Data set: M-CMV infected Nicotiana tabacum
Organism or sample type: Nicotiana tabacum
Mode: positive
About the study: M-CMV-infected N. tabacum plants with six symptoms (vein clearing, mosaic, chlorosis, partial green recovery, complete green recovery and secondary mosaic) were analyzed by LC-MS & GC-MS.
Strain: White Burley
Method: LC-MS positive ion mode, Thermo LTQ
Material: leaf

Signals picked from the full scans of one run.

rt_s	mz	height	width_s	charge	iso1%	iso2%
179	488.2	8.4e4	2	-	-	-
179	266.1	8.1e4	2	-	-	-
179	268.0	7.6e4	2	1	20	-
180	469.4	6.1e4	2	1	26	14
181	387.0	1.5e5	2	1	20	-
181	409.4	9.1e4	3	1	24	-
181	96.0	2.4e5	13	-	-	-
182	197.1	3.0e5	2	-	-	-
182	198.1	1.3e5	3	-	-	-
182	196.0	4.3e5	2	-	-	-
182	519.2	9.9e4	2	1	25	8
182	218.1	6.5e4	2	-	-	-
183	391.2	1.3e5	2	1	26	-
183	406.1	4.7e5	2	1	25	5
183	411.3	2.1e5	2	1	22	-
183	209.2	1.0e5	2	-	-	-
185	337.2	8.9e4	2	1	19	-
187	201.2	8.8e4	2	-	-	-
188	423.2	7.8e4	2	1	19	7
190	537.2	4.9e5	2	1	24	5
190	559.3	1.3e5	2	1	32	11
190	390.2	8.6e4	2	-	-	-
190	432.2	1.2e5	2	1	22	13
191	193.1	1.9e5	2	1	17	-
192	96.1	2.7e5	12	-	-	-
192	688.3	1.7e5	2	1	34	10
193	705.2	7.7e4	2	1	27	-
193	234.1	8.5e6	2	1	11	2
193	217.2	1.4e6	2	1	11	2
193	455.1	4.6e5	2	1	24	5
193	239.1	3.6e5	2	1	11	-
193	704.2	2.6e5	2	1	26	8
193	139.1	5.8e4	2	-	-	-
195	188.1	2.4e5	2	1	18	-
195	210.2	8.2e4	2	1	19	-
196	266.1	2.7e5	2	1	13	-
196	172.1	6.6e4	4	-	-	-
198	236.1	4.0e5	2	1	12	4
199	374.2	6.0e4	2	1	19	-
200	321.1	4.2e5	2	1	16	3
